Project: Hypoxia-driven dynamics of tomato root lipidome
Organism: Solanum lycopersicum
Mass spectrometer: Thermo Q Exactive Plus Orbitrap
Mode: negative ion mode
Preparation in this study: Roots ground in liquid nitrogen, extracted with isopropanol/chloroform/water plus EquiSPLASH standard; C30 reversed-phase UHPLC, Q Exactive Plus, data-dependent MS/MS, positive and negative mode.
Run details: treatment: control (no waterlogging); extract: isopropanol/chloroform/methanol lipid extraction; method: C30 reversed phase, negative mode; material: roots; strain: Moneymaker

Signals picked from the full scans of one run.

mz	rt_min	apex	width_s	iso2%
426.1611	5.58	5.7e4	17	-
422.1617	5.58	5.3e4	17	-
115.8787	5.60	1.5e5	49	-
112.9453	5.60	1.4e5	22	-
158.9089	5.60	1.2e5	22	-
538.1332	5.60	8.8e4	19	-
159.0410	5.60	8.2e4	8	-
116.8860	5.60	7.3e4	51	-
112.9977	5.60	6.1e4	37	-
407.1690	5.60	5.0e4	24	-
158.9827	5.63	9.3e4	35	-
115.9605	5.65	1.5e5	8	-
313.2387	5.68	1.9e5	30	-
341.1426	5.68	1.2e5	21	-
386.1405	5.71	1.8e5	19	-
100.9245	5.73	4.6e5	10	-
130.9278	5.76	3.7e5	65	-
116.9237	5.76	1.1e5	40	-
115.9159	5.79	1.6e5	27	-
615.3156	5.79	1.3e5	10	-
112.9805	5.79	1.1e5	27	-
661.3054	5.79	1.1e5	8	-
266.1480	5.79	1.0e5	8	-
115.9151	5.81	1.6e5	56	-
115.8797	5.81	1.3e5	18	-
112.9461	5.81	9.8e4	16	-
144.8668	5.81	7.5e4	24	-
158.9108	5.81	6.6e4	18	-
116.8871	5.81	6.0e4	14	-
341.2699	5.84	1.4e5	13	-
144.9163	5.84	1.1e5	24	-
100.9245	5.87	4.1e5	14	-
457.3175	5.92	1.1e5	30	-
173.9253	5.95	3.3e5	61	-
163.8964	5.95	1.3e5	46	-
165.8365	5.95	5.8e4	6	-
241.9135	5.95	5.7e4	49	-
329.8463	5.95	5.2e4	35	-
115.9159	5.97	1.2e5	16	-
293.8699	5.97	1.1e5	41	-
299.2594	5.97	7.7e4	26	-
694.4462	5.97	6.0e4	13	-
193.9310	5.97	5.1e4	13	-
417.8760	6.00	1.5e5	51	-
144.8653	6.00	9.3e4	29	-
249.9782	6.03	9.9e4	182	-
144.9171	6.03	9.6e4	8	-
213.9181	6.03	8.6e4	46	-
112.9977	6.05	5.9e4	18	-
665.3579	6.13	1.2e5	8	-
304.8986	6.16	1.3e5	53	-
144.9176	6.16	7.9e4	43	-
244.8486	6.19	9.6e4	61	-
179.8915	6.21	1.0e5	51	-
225.8970	6.21	5.4e4	48	-
257.9086	6.24	1.8e5	57	-
207.8363	6.24	1.4e5	17	-
205.8391	6.24	1.1e5	6	-
170.8324	6.24	1.0e5	13	-
163.8393	6.24	9.1e4	6	-
312.7691	6.24	8.4e4	19	-
168.8353	6.24	7.4e4	13	-
314.7661	6.24	6.8e4	8	-
215.8681	6.24	6.1e4	32	-
277.8748	6.24	5.9e4	37	-
165.8363	6.24	5.9e4	5	-
196.8539	6.27	5.7e4	54	-
193.9309	6.29	7.2e4	59	-
158.9674	6.32	6.0e4	22	-
116.9238	6.34	1.0e5	22	-
471.3327	6.34	9.6e4	27	-
130.9277	6.37	3.3e5	26	-
144.9798	6.37	8.1e4	33	-
112.9976	6.37	6.0e4	24	-
115.9152	6.40	1.4e5	25	-
144.9163	6.40	9.8e4	43	-
655.4429	6.40	6.7e4	11	-
301.9041	6.40	6.5e4	62	-
299.2593	6.48	2.0e5	11	-
405.2684	6.48	7.6e4	13	-
418.8765	6.51	6.0e4	53	-
130.9277	6.53	3.5e5	14	-
211.0794	6.53	1.2e5	16	-
287.9037	6.53	5.7e4	49	-
115.8791	6.56	1.3e5	13	-
116.8863	6.56	6.2e4	29	-
115.9152	6.58	1.4e5	54	-
116.9690	6.58	5.2e4	11	-
112.9802	6.61	1.6e5	32	-
112.9462	6.61	1.2e5	30	-
159.0393	6.61	8.1e4	32	-
384.1612	6.64	8.1e4	19	-
544.9496	6.64	6.3e4	14	-
323.8847	6.64	5.1e4	11	-
112.9450	6.66	1.5e5	13	-
158.9691	6.66	1.2e5	11	-
158.9090	6.66	1.1e5	11	-
158.9673	6.66	1.1e5	16	-
437.2057	6.66	9.3e4	19	-
113.0238	6.69	1.4e5	5	-
158.9108	6.69	1.0e5	33	-
144.9586	6.69	8.9e4	35	-
146.9222	6.72	4.3e5	75	-
112.9802	6.74	1.8e5	33	-
158.9806	6.74	1.1e5	10	-
398.1614	6.74	6.8e4	16	-
679.3733	6.74	6.2e4	16	-
113.0231	6.77	2.3e5	35	-
501.3142	6.77	1.9e5	14	-
655.1596	6.77	1.8e5	13	33
112.9875	6.77	1.4e5	24	-
635.4169	6.77	8.3e4	19	-
597.1887	6.77	7.6e4	35	-
176.9124	6.77	7.5e4	33	-
294.9504	6.77	7.4e4	16	-
313.0787	6.77	6.0e4	16	-
485.3486	6.80	3.8e5	22	-
100.9245	6.80	3.4e5	11	-
301.2386	6.80	1.6e5	17	-
158.9816	6.80	1.3e5	19	-
159.0398	6.80	1.3e5	18	-
383.2594	6.80	1.3e5	16	-
353.1639	6.80	1.0e5	16	-
371.1533	6.80	7.6e4	14	-
334.8237	6.80	5.8e4	19	-
243.0517	6.80	5.5e4	16	-
858.5502	6.80	5.5e4	25	-
329.9016	6.80	5.3e4	21	-
146.9223	6.82	4.1e5	6	-
255.2329	6.82	2.6e5	16	-
248.9603	6.82	2.1e5	17	-
514.1331	6.82	2.1e5	16	-
158.9676	6.82	1.3e5	38	-
610.3910	6.82	9.9e4	6	-
409.8446	6.82	5.5e4	13	-
558.9652	6.82	5.1e4	22	-
527.0010	6.85	6.0e4	17	-
327.2906	6.85	5.2e4	21	-
144.9162	6.93	8.5e4	8	-
116.9679	6.96	6.9e4	46	-
116.9237	6.98	9.4e4	68	-
327.2544	7.01	6.9e4	18	-
641.4269	7.01	5.2e4	22	-
426.1718	7.09	4.7e5	14	4
381.1741	7.09	3.5e5	16	-
281.2487	7.09	1.1e5	10	-
158.9814	7.09	7.7e4	13	-
540.1488	7.09	5.1e4	13	-
410.1767	7.09	5.1e4	16	-
596.3938	7.12	1.1e5	19	-
144.9165	7.12	7.5e4	24	-
397.1688	7.14	5.6e4	14	-
115.9594	7.20	1.3e5	10	-
193.9309	7.20	6.7e4	19	-
173.9253	7.22	2.7e5	45	-
100.9245	7.25	3.9e5	37	-
144.8652	7.25	8.3e4	38	-
204.9399	7.25	5.1e4	72	-
130.9277	7.27	3.3e5	26	-
115.9152	7.27	1.4e5	29	-
163.8964	7.27	6.3e4	38	-
670.4460	7.30	1.3e5	10	-
257.9085	7.30	1.2e5	41	-
704.5087	7.33	5.1e4	19	-
508.3408	7.35	4.0e5	18	-
856.5348	7.35	7.5e4	22	-
144.9164	7.38	8.9e4	56	-
433.3324	7.38	7.6e4	16	-
112.9976	7.38	5.5e4	19	-
115.9159	7.43	1.3e5	14	-
130.9277	7.46	3.2e5	14	-
525.3796	7.46	8.8e4	22	-
627.4118	7.46	8.4e4	24	-
768.4822	7.46	6.7e4	19	-
115.9598	7.49	1.3e5	27	-
116.9681	7.49	7.0e4	61	-
369.1739	7.51	1.1e5	16	-
100.9245	7.54	4.5e5	16	-
703.5054	7.54	1.4e5	9	-
112.9460	7.54	1.3e5	22	-
414.1717	7.54	1.3e5	17	-
112.9893	7.54	1.2e5	22	-
115.8796	7.54	1.2e5	22	-
158.9108	7.54	9.0e4	10	-
248.9603	7.54	6.0e4	21	-
112.9904	7.54	5.3e4	21	-
112.9802	7.57	1.7e5	25	-
115.9151	7.57	1.5e5	29	-
159.0394	7.57	1.0e5	35	-
465.3045	7.59	3.4e5	10	-
309.2074	7.62	1.4e5	22	-
613.4324	7.62	5.2e4	16	-
158.9818	7.65	1.2e5	13	-
403.3067	7.65	1.1e5	16	-
261.9142	7.65	1.1e5	285	-
158.9085	7.65	1.0e5	11	-
102.9321	7.65	7.2e4	59	-
112.9977	7.65	6.9e4	22	-
456.2187	7.65	5.2e4	13	-
112.9809	7.67	1.5e5	22	-
514.3831	7.67	5.0e4	18	-
150.0008	7.70	5.2e4	121	-
482.3640	7.75	7.5e4	14	-
528.3694	7.75	5.7e4	14	-
341.2699	7.75	5.7e4	19	-
513.3795	7.78	1.5e5	24	-
834.5499	7.78	6.1e4	8	-
116.8861	7.81	6.4e4	40	-
605.4060	7.83	1.2e5	10	-
144.9283	7.83	8.5e4	132	-
132.9260	7.83	5.2e4	13	-
485.3487	7.83	5.2e4	19	-
100.9245	7.86	4.2e5	11	-
641.4275	7.86	2.4e5	18	-
561.3798	7.86	1.8e5	11	-
115.8800	7.86	1.0e5	22	-
112.9463	7.86	9.4e4	22	-
642.3470	7.88	1.2e5	14	-
417.8760	7.88	1.0e5	32	-
596.3569	7.88	7.5e4	13	-
332.8267	7.91	1.4e5	172	-
100.9245	7.99	3.8e5	8	-
130.9278	7.99	3.2e5	27	-
127.0388	8.02	1.2e5	151	-
158.8921	8.02	5.9e4	29	-
203.8831	8.02	5.3e4	75	-
144.9168	8.04	8.5e4	27	-
115.9598	8.07	1.3e5	16	-
144.9788	8.07	7.1e4	16	-
158.9813	8.12	8.4e4	22	-
762.4927	8.15	5.2e4	10	-
100.9245	8.18	4.3e5	16	-
112.9801	8.18	1.4e5	32	-
627.4482	8.18	1.3e5	16	-
116.9237	8.18	1.0e5	37	-
610.4092	8.18	9.0e4	16	-
527.3952	8.18	8.7e4	19	-
160.9901	8.18	8.7e4	100	-
499.3644	8.18	8.4e4	29	-
159.0393	8.18	8.2e4	16	-
112.9975	8.20	5.4e4	29	-
205.8833	8.20	5.2e4	11	-
449.3639	8.23	5.7e4	18	-
605.4064	8.26	2.9e5	18	-
183.1020	8.26	5.3e4	34	-
130.9277	8.28	3.0e5	6	-
112.9450	8.28	1.4e5	24	-
115.8786	8.28	1.4e5	24	-
115.9152	8.28	1.3e5	48	-
832.5356	8.28	1.1e5	11	-
423.3273	8.28	8.6e4	8	-
115.9609	8.28	8.6e4	16	-
144.9165	8.28	7.8e4	46	-
144.8653	8.28	7.8e4	32	-
746.4982	8.28	7.5e4	14	-
116.8861	8.28	7.1e4	35	-
159.0411	8.28	5.9e4	16	-
144.9804	8.28	5.2e4	13	-
158.8922	8.31	6.9e4	59	-
193.9310	8.31	5.8e4	16	-
206.8827	8.36	9.0e4	65	-
707.4057	8.36	7.0e4	8	-
580.3622	8.39	2.2e5	13	-
842.5554	8.39	7.0e4	27	-
522.3567	8.42	3.2e5	16	-
858.5499	8.42	6.3e4	21	-
410.8428	8.44	5.4e4	54	-
734.4773	8.50	1.1e5	10	-
923.5062	8.50	6.6e4	10	-
625.4326	8.50	6.2e4	19	-
840.5402	8.52	1.1e5	22	-
744.4826	8.55	1.6e5	8	-
641.4638	8.60	2.9e5	16	10
327.2907	8.60	1.3e5	16	-
116.9680	8.60	5.9e4	25	-
729.1783	8.63	1.5e5	8	50
797.1663	8.63	5.1e4	6	-
513.3797	8.65	2.2e5	16	-
112.9804	8.65	1.6e5	48	-
754.5026	8.65	6.9e4	19	-
115.8799	8.68	8.2e4	14	-
173.8682	8.68	5.9e4	105	-
101.9323	8.71	4.8e5	8	-
204.8820	8.71	5.9e4	116	-
112.9806	8.73	1.6e5	38	-
461.3639	8.73	7.5e4	13	-
112.9453	8.76	1.7e5	27	-
322.7978	8.76	8.6e4	35	-
112.9977	8.76	7.6e4	46	-
399.3480	8.79	1.2e5	13	-
695.4745	8.79	8.1e4	16	-
752.4877	8.79	7.5e4	17	-
116.9237	8.81	9.8e4	30	-
144.9166	8.81	6.4e4	18	-
176.9125	8.84	1.3e5	10	-
639.4485	8.84	1.2e5	16	-
144.8656	8.84	7.6e4	45	-
226.9782	8.87	4.6e5	77	-
160.8917	8.87	1.3e5	129	-
115.8798	8.87	1.2e5	22	-
113.0241	8.87	1.1e5	14	-
280.8986	8.87	1.1e5	13	-
116.8860	8.87	7.5e4	72	-
144.9796	8.87	6.9e4	30	-
118.9351	8.89	1.5e5	381	-
794.4980	8.89	7.0e4	10	-
248.9604	8.92	2.3e5	13	-
162.8925	8.92	1.8e5	149	-
112.9804	8.92	1.8e5	26	-
115.9154	8.92	1.4e5	61	-
236.0827	8.92	1.4e5	466	-
407.1691	8.92	1.2e5	11	-
158.9674	8.92	1.2e5	18	-
542.1646	8.92	1.1e5	10	-
144.9163	8.92	7.5e4	16	-
100.9447	8.92	6.9e4	33	-
527.3955	8.95	4.7e5	14	9
130.9278	8.95	3.6e5	40	-
220.8771	8.95	3.5e5	59	-
159.0406	8.95	1.2e5	18	-
159.8929	8.95	1.2e5	150	-
381.1954	8.95	8.6e4	11	-
158.9111	8.95	8.4e4	22	-
132.8991	8.95	7.7e4	18	-
412.1926	8.95	5.2e4	10	-
116.8870	8.95	5.2e4	40	-
458.1452	8.95	5.0e4	8	-
216.8792	8.97	3.2e5	40	-
160.9783	8.97	2.8e5	16	-
224.8799	8.97	2.3e5	24	-
283.2644	8.97	1.9e5	13	-
188.8871	8.97	1.6e5	21	-
159.0386	8.97	1.5e5	11	-
115.9603	8.97	1.4e5	18	-
329.2700	8.97	1.3e5	13	-
189.8883	8.97	1.1e5	19	-
399.1845	8.97	9.7e4	10	-
116.9315	8.97	9.6e4	148	-
461.1451	8.97	8.6e4	8	-
196.8783	8.97	7.5e4	11	-
633.4377	8.97	6.7e4	11	-
212.8491	8.97	6.3e4	69	-
172.8296	8.97	5.0e4	13	-
219.8783	9.00	3.7e5	37	-
593.4064	9.00	2.5e5	8	-
190.8876	9.00	2.2e5	37	-
221.8784	9.00	2.2e5	42	-
643.1787	9.00	2.1e5	21	24
187.8881	9.00	1.6e5	40	-
184.8891	9.00	1.3e5	38	-
158.9093	9.00	1.3e5	21	-
953.5481	9.00	9.7e4	14	-
597.1889	9.00	9.6e4	16	-
186.8874	9.00	9.6e4	21	-
144.9287	9.00	8.9e4	19	-
192.8897	9.00	8.7e4	56	-
170.8324	9.00	7.5e4	24	-
193.0864	9.00	5.7e4	89	-
655.4796	9.00	5.5e4	13	-
218.8775	9.03	2.2e5	42	-
319.8729	9.03	5.7e4	48	-
394.2751	9.05	5.6e4	10	-
127.0388	9.08	9.2e4	13	-
683.4745	9.11	2.0e5	18	-
619.4219	9.13	3.9e5	18	9
624.4251	9.16	4.3e5	14	-
820.5142	9.16	5.4e4	11	-
399.3482	9.21	8.8e4	14	-
112.9977	9.21	6.6e4	16	-
776.5535	9.21	5.2e4	5	-
158.9817	9.24	8.1e4	14	-
837.4832	9.27	4.6e5	6	18
130.9277	9.27	2.5e5	18	-
113.0231	9.27	2.4e5	22	-
334.8548	9.27	1.3e5	34	-
333.8561	9.27	1.0e5	37	-
330.8571	9.27	8.9e4	32	-
116.9234	9.27	6.3e4	42	-
332.8553	9.27	5.8e4	38	-
314.8611	9.27	5.4e4	29	-
199.8504	9.29	3.5e5	30	-
201.8584	9.29	1.9e5	32	-
336.8559	9.29	1.6e5	37	-
156.8939	9.29	1.2e5	150	-
115.9151	9.29	1.1e5	29	-
257.9086	9.29	1.0e5	34	-
198.8638	9.29	9.1e4	30	-
157.9000	9.29	8.1e4	67	-
304.8988	9.29	7.8e4	32	-
163.8964	9.29	5.7e4	32	-
160.9345	9.32	1.4e5	38	-
653.4639	9.32	1.0e5	16	-
335.8563	9.32	8.0e4	35	-
200.8508	9.35	9.0e4	34	-
158.8921	9.35	6.0e4	21	-
417.8760	9.35	5.8e4	29	-
791.4871	9.35	5.6e4	10	-
834.5506	9.35	5.5e4	13	-
303.8986	9.37	3.2e5	30	-
594.3781	9.37	1.3e5	8	-
